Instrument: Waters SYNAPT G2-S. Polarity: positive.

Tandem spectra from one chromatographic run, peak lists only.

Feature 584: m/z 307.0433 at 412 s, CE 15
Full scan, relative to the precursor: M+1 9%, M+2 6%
msms <- data.frame(mz = c(262.1792, 204.1185, 119.0749, 243.1207, 245.0186, 291.1405, 263.1884, 279.8412, 105.0718, 156.1543, 233.1317, 173.0845, 177.1060, 149.1081, 167.1066, 158.0801, 286.3239, 116.0626),
  intensity = c(100, 55, 50, 47, 44, 43, 40, 37, 37, 36, 35, 35, 35, 35, 33, 31, 31, 31))

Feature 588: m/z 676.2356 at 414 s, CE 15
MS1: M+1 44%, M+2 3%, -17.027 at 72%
msms <- data.frame(mz = c(659.2077, 193.0496, 149.0231, 385.0899, 660.2112, 301.1437, 341.0633, 533.1055, 641.2048, 341.0705, 194.0541, 109.1015, 121.0303, 386.0901, 257.1150, 150.0274, 121.0259, 493.1883),
  intensity = c(100, 100, 78, 65, 45, 34, 27, 19, 18, 13, 13, 12, 12, 10, 9, 9, 8, 8))

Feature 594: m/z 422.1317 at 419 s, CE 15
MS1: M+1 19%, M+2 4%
msms <- data.frame(mz = c(334.0662, 335.0689, 335.0591, 333.0680, 336.0631, 225.0558, 210.0246, 181.9728, 208.9726, 207.9686, 209.9681, 224.0567, 165.9763, 363.0695, 149.0234, 334.0763, 209.0312, 158.1179),
  intensity = c(100, 83, 75, 66, 46, 33, 31, 31, 30, 29, 29, 23, 22, 21, 20, 19, 18, 16))

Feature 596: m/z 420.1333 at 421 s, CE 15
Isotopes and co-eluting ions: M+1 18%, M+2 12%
msms <- data.frame(mz = c(333.0649, 223.0529, 334.0707, 207.9694, 420.1357, 179.9723, 335.0678, 335.0580, 163.9780, 208.9730, 317.0695),
  intensity = c(100, 39, 24, 19, 8, 6, 6, 6, 4, 3, 3))

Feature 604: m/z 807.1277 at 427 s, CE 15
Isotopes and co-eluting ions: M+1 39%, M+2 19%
msms <- data.frame(mz = c(807.1282, 184.0730, 237.0787, 185.0791, 341.3035, 542.3196, 125.0011, 487.0576, 228.9577, 602.3434, 795.0471, 722.0250, 132.0783, 158.1168, 237.0731, 788.4111, 229.1583, 200.2541),
  intensity = c(100, 34, 3, 3, 2, 2, 2, 2, 2, 2, 2, 1, 1, 1, 1, 1, 1, 1))

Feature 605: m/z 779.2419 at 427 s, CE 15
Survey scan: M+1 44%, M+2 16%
msms <- data.frame(mz = c(779.2401, 184.0725, 314.2748, 637.4182, 628.2628, 622.8420, 414.2508, 184.1289, 748.5440, 266.9036, 659.3556, 524.4246, 598.4916, 325.2005, 593.2506, 777.5375, 458.2740, 363.1252),
  intensity = c(100, 28, 5, 4, 4, 3, 3, 3, 3, 3, 3, 3, 3, 3, 3, 3, 2, 2))

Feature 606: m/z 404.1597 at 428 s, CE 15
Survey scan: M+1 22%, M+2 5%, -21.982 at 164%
msms <- data.frame(mz = c(317.0919, 207.0804, 164.0016, 191.9968, 148.0067, 301.0970, 192.0548, 318.0957, 165.0105, 271.0893, 271.0817, 318.1032, 192.0616, 193.0576, 149.0144, 208.0820, 319.0907, 175.0728),
  intensity = c(100, 44, 37, 25, 21, 19, 17, 13, 12, 6, 6, 6, 5, 5, 4, 4, 4, 4))

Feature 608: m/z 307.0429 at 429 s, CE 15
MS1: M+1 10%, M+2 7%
msms <- data.frame(mz = c(216.1225, 175.0025, 198.1117, 162.1624, 248.1646, 204.1210, 236.1274, 246.1475, 256.8518, 247.8000, 178.9606, 172.0927, 291.1230, 262.1849, 203.2390, 252.9473, 178.0992, 255.2316),
  intensity = c(100, 89, 76, 69, 66, 64, 48, 47, 47, 46, 45, 43, 43, 42, 41, 41, 40, 39))

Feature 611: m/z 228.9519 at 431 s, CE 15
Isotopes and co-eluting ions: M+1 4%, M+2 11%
msms <- data.frame(mz = c(159.1139, 125.0711, 125.0679, 214.1136, 131.0870, 144.1015, 203.1262, 228.9555, 157.0628, 159.1224, 201.0446, 116.9849, 153.0195, 138.0783, 160.1149, 170.0433, 181.0871, 122.0288),
  intensity = c(100, 98, 40, 28, 27, 24, 24, 23, 22, 21, 21, 20, 19, 17, 17, 17, 17, 16))

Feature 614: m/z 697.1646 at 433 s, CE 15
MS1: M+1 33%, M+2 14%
msms <- data.frame(mz = c(697.1611, 594.6730, 234.0775, 288.8036, 503.3363, 547.0496, 634.8370, 616.5241, 311.2964, 626.8369, 408.4927, 509.1596, 354.9462, 560.0747, 214.8362, 676.9993, 157.1010, 160.1474),
  intensity = c(100, 8, 8, 6, 5, 5, 5, 5, 5, 5, 5, 4, 4, 4, 4, 4, 4, 4))

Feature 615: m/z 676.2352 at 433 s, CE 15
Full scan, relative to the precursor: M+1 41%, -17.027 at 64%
msms <- data.frame(mz = c(193.0498, 149.0234, 659.2079, 341.0651, 385.0905, 301.1446, 660.2153, 533.1058, 660.2019, 121.0289, 257.1179, 661.2144, 109.1018, 493.1870, 641.1974, 641.2103, 494.1915, 258.1228),
  intensity = c(100, 99, 97, 35, 33, 32, 21, 18, 15, 13, 12, 11, 9, 9, 8, 8, 5, 4))

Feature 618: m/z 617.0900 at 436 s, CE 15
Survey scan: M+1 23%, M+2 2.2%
msms <- data.frame(mz = c(193.0493, 149.0231, 577.1220, 385.0888, 577.1318, 121.0279, 369.0957, 341.0655, 237.0737, 477.5270, 170.1115, 293.2023, 144.9100, 154.0807, 172.0991, 244.7881, 103.0186, 194.0480),
  intensity = c(100, 76, 39, 33, 25, 22, 16, 13, 11, 10, 10, 10, 10, 9, 9, 9, 8, 8))

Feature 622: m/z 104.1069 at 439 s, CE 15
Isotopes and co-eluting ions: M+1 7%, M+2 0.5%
msms <- data.frame(mz = c(104.1081, 104.1044, 104.1999),
  intensity = c(100, 30, 8))

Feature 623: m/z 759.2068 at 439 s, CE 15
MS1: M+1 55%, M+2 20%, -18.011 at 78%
msms <- data.frame(mz = c(281.0523, 341.0172, 741.2852, 221.0846, 193.0482, 281.0456, 184.0742, 301.1426, 282.0517, 283.0450, 742.2996, 147.0671, 149.0236, 355.0699, 326.9659, 342.0189, 148.0687, 341.0686),
  intensity = c(100, 86, 59, 56, 51, 44, 43, 41, 34, 34, 30, 29, 27, 25, 21, 18, 17, 17))

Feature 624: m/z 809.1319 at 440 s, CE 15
msms <- data.frame(mz = c(184.0746, 809.1299, 553.6824, 690.6843, 807.1127, 149.0253, 618.7083, 677.3148, 549.0020, 213.1268, 587.2101, 268.8645, 304.9077, 366.0779, 580.3017, 144.9211, 199.1492, 298.9914),
  intensity = c(100, 87, 39, 34, 34, 33, 32, 32, 31, 31, 31, 29, 27, 26, 26, 25, 25, 25))

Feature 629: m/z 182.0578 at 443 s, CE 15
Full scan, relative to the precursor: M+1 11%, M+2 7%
msms <- data.frame(mz = c(137.0693, 125.0704, 123.0106, 102.9690, 155.0806, 168.1523, 137.0740, 149.0709, 126.0051, 153.1019, 101.9502, 100.9800, 115.0268, 182.0598),
  intensity = c(100, 94, 62, 60, 48, 48, 47, 46, 42, 42, 38, 30, 30, 28))

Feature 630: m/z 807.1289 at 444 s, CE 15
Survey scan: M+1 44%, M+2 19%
msms <- data.frame(mz = c(184.0729, 807.1296, 125.0005, 149.0226, 184.0665, 215.1004, 763.2028, 702.8881, 500.2898, 614.0574, 716.9777, 300.8951, 478.7229, 708.5866, 207.9762, 348.7687, 533.1205, 689.2419),
  intensity = c(100, 39, 29, 26, 22, 10, 10, 9, 8, 8, 8, 8, 8, 8, 7, 7, 7, 7))

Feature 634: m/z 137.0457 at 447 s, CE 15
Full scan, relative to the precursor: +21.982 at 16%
msms <- data.frame(mz = c(137.0490, 110.0347, 119.0347, 110.0311),
  intensity = c(100, 63, 58, 42))

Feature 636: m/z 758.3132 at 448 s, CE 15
msms <- data.frame(mz = c(149.0228, 281.0492, 193.0492, 742.2961, 341.0181, 741.2993, 301.1465, 184.0732, 467.1673, 741.2774, 257.1154, 281.0550, 221.0849, 742.2794, 239.1122, 207.0322, 301.1402, 109.1015),
  intensity = c(100, 75, 71, 63, 54, 53, 49, 48, 47, 44, 31, 30, 26, 25, 25, 23, 22, 21))

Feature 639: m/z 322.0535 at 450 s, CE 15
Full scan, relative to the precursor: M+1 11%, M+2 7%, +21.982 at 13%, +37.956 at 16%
msms <- data.frame(mz = c(190.0121, 249.1898, 264.0840, 248.0924, 156.1411, 128.0677, 158.0476, 220.1202, 244.0857, 291.6814, 128.0911, 161.0354, 177.0508, 141.0088, 194.9960, 229.9990, 235.8084, 296.1543),
  intensity = c(100, 77, 63, 50, 43, 42, 42, 39, 39, 39, 34, 34, 34, 32, 32, 32, 32, 31))

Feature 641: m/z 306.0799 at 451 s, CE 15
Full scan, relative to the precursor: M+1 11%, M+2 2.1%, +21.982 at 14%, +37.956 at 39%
msms <- data.frame(mz = c(174.0385, 179.0580, 260.1470, 212.2381, 264.0840, 294.2331, 267.9956, 220.0943, 267.0181, 178.9635, 175.0353, 131.0641, 236.1279, 136.9847, 232.1538, 271.0943, 177.0666, 188.1043),
  intensity = c(100, 13, 9, 8, 7, 6, 6, 6, 5, 4, 4, 4, 4, 4, 4, 4, 3, 3))

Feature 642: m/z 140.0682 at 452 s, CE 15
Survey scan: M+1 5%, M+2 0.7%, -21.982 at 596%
msms <- data.frame(mz = c(140.0690, 140.0611),
  intensity = c(100, 17))

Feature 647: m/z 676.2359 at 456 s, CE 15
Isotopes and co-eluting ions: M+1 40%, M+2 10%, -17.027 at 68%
msms <- data.frame(mz = c(193.0495, 659.2045, 149.0236, 385.0915, 341.0638, 659.2205, 533.1078, 660.2132, 257.1175, 301.1428, 121.0288, 386.0906, 660.2227, 194.0549, 493.1762, 641.1967, 150.0271, 342.0675),
  intensity = c(100, 72, 71, 56, 38, 34, 30, 29, 21, 21, 19, 13, 12, 10, 9, 9, 7, 6))

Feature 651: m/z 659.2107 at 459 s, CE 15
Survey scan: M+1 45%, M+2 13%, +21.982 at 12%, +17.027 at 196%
msms <- data.frame(mz = c(149.0236, 659.2098, 193.0488, 385.0923, 341.0691, 121.0284, 341.0599, 449.1599, 257.1122, 150.0301, 533.1021, 176.8757, 342.0739, 194.0550, 109.0993, 653.8227, 182.1143, 467.1632),
  intensity = c(100, 57, 52, 22, 20, 16, 12, 9, 8, 8, 8, 7, 6, 6, 5, 4, 4, 4))

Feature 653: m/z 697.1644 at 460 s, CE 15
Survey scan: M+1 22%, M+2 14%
msms <- data.frame(mz = c(176.8752, 697.1581, 629.1120, 487.9980, 585.2897, 149.0260, 412.8204, 488.0813, 196.8774, 357.9666, 542.0114, 253.1168, 176.8817, 449.2081, 228.8892, 243.9886, 403.8749, 610.4455),
  intensity = c(100, 91, 44, 43, 43, 31, 31, 28, 28, 27, 27, 26, 25, 25, 24, 24, 24, 21))

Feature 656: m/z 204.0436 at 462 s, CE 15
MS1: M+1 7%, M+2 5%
msms <- data.frame(mz = c(101.0170, 178.1207, 192.1359, 163.0392, 103.0125, 119.0129, 122.0595, 114.0210, 125.0689, 102.0421, 184.0632, 176.0691, 115.0530, 191.1515, 138.0560, 157.0755, 105.0681, 133.0848),
  intensity = c(100, 16, 14, 10, 8, 7, 6, 6, 6, 5, 5, 4, 4, 4, 4, 3, 3, 3))

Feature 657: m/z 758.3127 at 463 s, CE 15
msms <- data.frame(mz = c(281.0507, 184.0736, 741.2859, 301.1428, 221.0845, 149.0235, 193.0511, 467.1696, 341.0168, 184.0696, 355.0705, 147.0663, 341.0653, 109.0999, 742.2761, 415.0370, 257.1153, 326.9762),
  intensity = c(100, 54, 53, 39, 34, 34, 34, 28, 27, 24, 23, 22, 20, 18, 16, 16, 15, 14))

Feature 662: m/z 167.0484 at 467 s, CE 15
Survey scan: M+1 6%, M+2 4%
msms <- data.frame(mz = c(126.0222, 121.0786, 119.9979, 127.0177, 136.1074, 153.0704, 167.0483),
  intensity = c(100, 24, 17, 15, 11, 10, 10))

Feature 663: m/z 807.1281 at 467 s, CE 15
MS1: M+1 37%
msms <- data.frame(mz = c(184.0742, 807.1310, 149.9602, 165.9308, 256.3237, 207.0548, 396.4784, 591.9429, 689.0825, 145.0607, 714.3439, 617.1155, 484.9417, 791.5211, 684.3262, 747.1626, 760.5089, 165.9353),
  intensity = c(100, 69, 7, 6, 6, 5, 5, 5, 5, 5, 5, 5, 4, 4, 4, 4, 4, 4))

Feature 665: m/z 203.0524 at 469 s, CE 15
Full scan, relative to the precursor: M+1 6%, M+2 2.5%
msms <- data.frame(mz = c(163.0383, 130.0662, 170.1020, 174.0679, 119.0600, 107.0637, 102.0214, 122.0680, 120.0197, 185.1273, 103.1195, 156.0688),
  intensity = c(100, 51, 28, 28, 27, 25, 23, 17, 16, 16, 15, 15))

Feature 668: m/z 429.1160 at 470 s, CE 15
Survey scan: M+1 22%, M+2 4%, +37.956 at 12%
msms <- data.frame(mz = c(149.0229, 193.0498, 429.1169, 341.0639, 385.0898, 121.0284, 237.0770, 386.0945, 342.0684, 194.0519, 237.0710, 150.0269, 150.0230, 313.0711),
  intensity = c(100, 83, 41, 40, 36, 28, 26, 13, 11, 9, 9, 7, 5, 3))

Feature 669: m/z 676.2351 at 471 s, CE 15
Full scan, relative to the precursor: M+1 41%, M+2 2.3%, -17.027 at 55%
msms <- data.frame(mz = c(149.0236, 659.2066, 193.0496, 385.0914, 301.1432, 660.2118, 341.0599, 257.1159, 341.0677, 121.0283, 385.0840, 533.1008, 109.1011, 150.0276, 641.1991, 533.1125, 661.2144, 493.1938),
  intensity = c(100, 98, 76, 44, 39, 38, 26, 26, 21, 18, 18, 15, 13, 11, 10, 8, 8, 7))

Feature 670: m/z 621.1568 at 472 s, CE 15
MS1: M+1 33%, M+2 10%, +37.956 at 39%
msms <- data.frame(mz = c(149.0233, 193.0488, 621.1517, 577.1334, 385.0895, 121.0278, 237.0748, 341.0639, 578.1256, 194.0529, 150.0255, 578.1393, 429.1180, 147.0443, 191.0712, 237.0688, 386.0842, 491.7738),
  intensity = c(100, 77, 68, 20, 19, 18, 17, 14, 11, 10, 9, 9, 8, 7, 5, 5, 5, 5))

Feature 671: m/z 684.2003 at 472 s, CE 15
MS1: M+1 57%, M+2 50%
msms <- data.frame(mz = c(341.0160, 221.0840, 207.0297, 429.0874, 266.9976, 355.0676, 342.0177, 147.0674, 281.0474, 147.0636, 343.0130, 324.9828, 400.9847, 222.0827, 430.0876, 268.0011, 268.9894, 149.0447),
  intensity = c(100, 53, 43, 39, 36, 35, 34, 27, 19, 17, 17, 16, 16, 15, 12, 11, 11, 11))

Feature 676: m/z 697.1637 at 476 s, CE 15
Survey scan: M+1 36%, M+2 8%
msms <- data.frame(mz = c(697.1654, 220.9062, 279.9542, 178.8694, 335.1478, 553.2985, 263.2331, 562.7376, 653.2419, 615.9709, 194.0511, 334.8759, 642.7833, 688.3857, 666.3032, 574.8539, 385.0976, 256.1269),
  intensity = c(100, 19, 15, 14, 13, 13, 12, 12, 12, 12, 11, 11, 11, 11, 11, 10, 10, 10))

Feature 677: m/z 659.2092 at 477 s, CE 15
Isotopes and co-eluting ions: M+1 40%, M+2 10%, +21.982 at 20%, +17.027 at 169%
msms <- data.frame(mz = c(149.0230, 193.0493, 659.2137, 659.2007, 341.0698, 385.0906, 121.0299, 341.0595, 194.0535, 301.1417, 139.0379, 534.1148, 150.0278, 109.0999, 493.1906, 257.1128, 297.0412, 287.0444),
  intensity = c(100, 74, 50, 36, 20, 20, 14, 12, 10, 9, 8, 8, 7, 7, 6, 4, 4, 4))

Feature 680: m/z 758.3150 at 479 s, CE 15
msms <- data.frame(mz = c(281.0509, 741.2886, 193.0504, 221.0845, 341.0172, 184.0732, 207.0320, 149.0238, 282.0520, 355.0664, 742.2900, 301.1404, 326.9669, 147.0659, 283.0500, 415.0370, 267.0016, 301.1474),
  intensity = c(100, 42, 41, 38, 36, 31, 26, 26, 23, 18, 18, 16, 15, 14, 10, 10, 10, 10))

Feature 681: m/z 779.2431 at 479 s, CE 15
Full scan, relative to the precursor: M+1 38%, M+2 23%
msms <- data.frame(mz = c(184.0730, 779.2366, 779.2499, 125.0011, 237.2718, 498.4153, 567.4438, 176.8766, 512.9023, 478.0328, 589.4373, 528.4847, 689.7158, 404.7784, 412.3054, 246.9759, 283.0545, 572.5540),
  intensity = c(100, 74, 40, 9, 8, 7, 7, 7, 7, 6, 6, 6, 6, 6, 6, 6, 6, 6))

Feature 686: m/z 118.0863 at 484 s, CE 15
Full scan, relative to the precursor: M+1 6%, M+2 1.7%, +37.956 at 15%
msms <- data.frame(mz = c(118.0853, 118.3576, 118.3398),
  intensity = c(100, 5, 4))

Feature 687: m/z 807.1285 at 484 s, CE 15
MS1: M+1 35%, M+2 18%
msms <- data.frame(mz = c(807.1256, 184.0741, 185.0737, 124.9994, 399.1097, 736.1318, 591.7770, 522.8054, 788.0077, 722.4774, 464.0574, 596.3069, 262.9435, 668.7254, 764.5275, 385.9176, 265.0714, 678.3665),
  intensity = c(100, 53, 7, 7, 4, 3, 3, 3, 3, 3, 3, 3, 3, 3, 3, 3, 2, 2))

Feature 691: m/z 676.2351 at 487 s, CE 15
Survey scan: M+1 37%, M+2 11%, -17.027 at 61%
msms <- data.frame(mz = c(659.2072, 149.0235, 193.0497, 385.0908, 341.0637, 301.1432, 660.2144, 533.1042, 109.1005, 121.0289, 194.0521, 534.1053, 150.0267, 641.1945, 493.1876, 257.1176, 661.2181, 493.1769),
  intensity = c(100, 89, 83, 52, 40, 34, 29, 25, 14, 13, 9, 9, 8, 7, 7, 6, 6, 5))

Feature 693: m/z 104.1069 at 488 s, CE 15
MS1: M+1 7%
msms <- data.frame(mz = c(104.1063),
  intensity = c(100))

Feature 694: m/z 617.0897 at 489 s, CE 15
msms <- data.frame(mz = c(149.0235, 193.0506, 577.1284, 341.0664, 385.0908, 219.0708, 237.0717, 193.0451, 429.1222, 481.2103, 546.3116, 411.1051, 121.0284, 613.9739, 185.9583, 203.9306, 457.8885, 139.0316),
  intensity = c(100, 76, 42, 35, 19, 19, 17, 17, 15, 14, 13, 13, 12, 12, 11, 11, 9, 9))

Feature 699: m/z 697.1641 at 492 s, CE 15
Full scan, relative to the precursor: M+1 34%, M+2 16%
msms <- data.frame(mz = c(697.1627, 237.0755, 479.9433, 311.2944, 479.9563, 535.9858, 591.0532, 192.1429, 675.6394, 173.1246, 264.2319, 282.9156, 193.0466, 207.0604, 134.0892, 313.3098, 537.2090, 289.1449),
  intensity = c(100, 7, 7, 6, 6, 5, 4, 4, 4, 4, 4, 4, 4, 4, 3, 3, 3, 3))

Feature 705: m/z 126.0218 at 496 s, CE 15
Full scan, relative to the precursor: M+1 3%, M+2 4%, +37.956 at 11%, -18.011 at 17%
msms <- data.frame(mz = c(126.0223, 112.1120),
  intensity = c(100, 50))

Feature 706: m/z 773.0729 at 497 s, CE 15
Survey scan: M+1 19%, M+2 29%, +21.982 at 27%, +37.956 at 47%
msms <- data.frame(mz = c(148.0038, 273.0177, 398.0318, 523.0455, 400.0256, 399.0341, 524.0414, 274.0212, 275.0121, 169.9864),
  intensity = c(100, 65, 54, 20, 7, 5, 4, 4, 4, 3))

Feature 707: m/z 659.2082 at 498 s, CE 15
msms <- data.frame(mz = c(149.0231, 201.9328, 193.0490, 659.2086, 385.0901, 185.9598, 341.0643, 348.9309, 121.0282, 203.9322, 150.0263, 332.9563, 185.9542, 194.0536, 109.1001, 386.0930, 533.1000, 493.1886),
  intensity = c(100, 64, 58, 52, 30, 27, 26, 21, 19, 14, 12, 12, 12, 10, 10, 9, 7, 6))

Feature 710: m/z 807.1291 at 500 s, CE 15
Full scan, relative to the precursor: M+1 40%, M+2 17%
msms <- data.frame(mz = c(807.1299, 201.9327, 184.0731, 185.9586, 348.9273, 479.9550, 495.9266, 203.9310, 332.9521, 364.9041, 497.9222, 149.0200, 334.9534, 643.9265, 435.9904, 185.9661, 560.2503, 479.9426),
  intensity = c(100, 16, 14, 14, 7, 6, 6, 4, 4, 4, 4, 3, 3, 2, 2, 2, 2, 2))

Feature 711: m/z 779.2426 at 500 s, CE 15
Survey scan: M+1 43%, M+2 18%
msms <- data.frame(mz = c(779.2440, 184.0731, 201.9314, 364.9056, 171.0858, 185.9585, 186.9616, 125.0012, 495.2542, 731.9013, 201.9381, 528.7920, 207.0662, 597.4766, 605.3203, 609.4033, 676.8195, 607.3873),
  intensity = c(100, 30, 6, 5, 5, 4, 4, 3, 3, 3, 3, 3, 3, 3, 3, 3, 3, 2))

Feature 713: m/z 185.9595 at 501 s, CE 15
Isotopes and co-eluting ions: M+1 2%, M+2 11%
msms <- data.frame(mz = c(171.1075, 116.0602, 133.1001, 144.0752, 145.9808, 171.1145, 130.0732, 113.1046, 157.0426, 126.0737),
  intensity = c(100, 92, 89, 72, 67, 58, 44, 42, 42, 39))

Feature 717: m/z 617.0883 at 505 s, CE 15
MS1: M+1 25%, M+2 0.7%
msms <- data.frame(mz = c(149.0235, 193.0514, 577.1246, 201.9306, 185.9598, 385.0902, 191.0345, 121.0265, 341.0587, 430.3259, 617.0826, 237.0795, 592.4221, 246.1624, 385.1016, 121.0302, 242.0900, 313.1790),
  intensity = c(100, 74, 71, 31, 26, 22, 20, 17, 15, 15, 14, 13, 12, 12, 12, 12, 11, 11))

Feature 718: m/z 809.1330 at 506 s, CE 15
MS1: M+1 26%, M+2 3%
msms <- data.frame(mz = c(185.9601, 809.1308, 809.1443, 310.9757, 184.0721, 332.9587, 310.9661, 435.9767, 201.9363, 435.9908, 203.9278, 801.4515, 538.1215, 201.9297, 481.9513, 690.3470, 807.1240, 385.0889),
  intensity = c(100, 86, 45, 29, 28, 28, 25, 21, 17, 15, 12, 12, 11, 9, 9, 8, 7, 7))

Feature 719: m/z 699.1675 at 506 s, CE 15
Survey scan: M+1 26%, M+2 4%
msms <- data.frame(mz = c(699.1598, 126.0223, 699.1771, 385.0909, 451.9482, 326.9389, 201.9358, 576.2811, 326.9287, 193.0456, 149.0226, 185.9590, 146.0192, 540.2112, 532.6313, 193.0505, 248.8491, 642.2172),
  intensity = c(100, 88, 79, 55, 43, 36, 33, 30, 28, 27, 25, 24, 21, 21, 21, 20, 20, 19))

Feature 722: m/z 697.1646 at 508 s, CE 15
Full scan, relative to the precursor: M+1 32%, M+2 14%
msms <- data.frame(mz = c(697.1636, 149.0200, 426.4680, 635.2422, 479.9530, 579.5248, 664.9187, 311.2900, 348.1513, 481.4805, 574.2896, 654.3663, 123.0449, 254.1060, 656.4790, 365.9147, 350.9273, 557.9839),
  intensity = c(100, 3, 3, 3, 3, 3, 2, 2, 2, 2, 2, 2, 2, 2, 2, 2, 2, 2))

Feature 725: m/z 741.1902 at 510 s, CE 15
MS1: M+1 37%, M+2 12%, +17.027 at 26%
msms <- data.frame(mz = c(741.1884, 149.0240, 193.0484, 201.9333, 193.0530, 301.1432, 149.0184, 237.0719, 257.1154, 121.0269, 122.0329, 530.9920, 237.0792, 467.1727, 109.0996, 575.2588, 601.8580, 484.2308),
  intensity = c(100, 55, 33, 20, 18, 14, 13, 12, 11, 9, 9, 9, 9, 8, 8, 8, 7, 7))

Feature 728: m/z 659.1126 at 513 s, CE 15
msms <- data.frame(mz = c(149.0237, 193.0483, 201.9339, 185.9601, 341.0657, 193.0534, 121.0280, 533.0984, 237.0765, 385.0853, 348.9250, 109.1009, 385.0960, 342.0717, 203.9309, 495.9279, 325.0733, 467.1655),
  intensity = c(100, 54, 49, 31, 29, 20, 19, 11, 11, 10, 9, 8, 8, 8, 8, 7, 7, 6))

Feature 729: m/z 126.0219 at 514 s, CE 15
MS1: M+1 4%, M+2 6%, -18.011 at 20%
msms <- data.frame(mz = c(126.0247, 126.0186),
  intensity = c(100, 44))

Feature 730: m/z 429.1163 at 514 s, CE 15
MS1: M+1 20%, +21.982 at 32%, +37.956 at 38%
msms <- data.frame(mz = c(149.0233, 193.0500, 429.1146, 385.0898, 341.0667, 237.0756, 121.0275, 341.0592, 281.1017, 386.0900, 194.0542, 342.0678, 136.0594, 150.0249, 150.0297, 386.0977, 312.3001, 225.0481),
  intensity = c(100, 73, 62, 39, 33, 28, 14, 13, 5, 5, 5, 5, 4, 4, 3, 3, 3, 3))

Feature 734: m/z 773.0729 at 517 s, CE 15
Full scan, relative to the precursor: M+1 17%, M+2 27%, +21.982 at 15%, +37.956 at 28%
msms <- data.frame(mz = c(148.0039, 273.0182, 398.0316, 523.0438, 400.0290, 399.0329, 275.0130),
  intensity = c(100, 62, 50, 19, 6, 5, 3))

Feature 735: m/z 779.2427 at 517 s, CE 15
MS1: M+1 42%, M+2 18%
msms <- data.frame(mz = c(779.2408, 184.0724, 185.9597, 400.0262, 404.0394, 273.0206, 398.0300, 489.9074, 605.5352, 275.0111, 148.0042, 612.7955, 721.4929, 347.1972, 533.2322, 697.9604, 279.0299, 749.8991),
  intensity = c(100, 12, 9, 4, 4, 4, 3, 3, 3, 3, 3, 3, 3, 3, 3, 3, 3, 3))
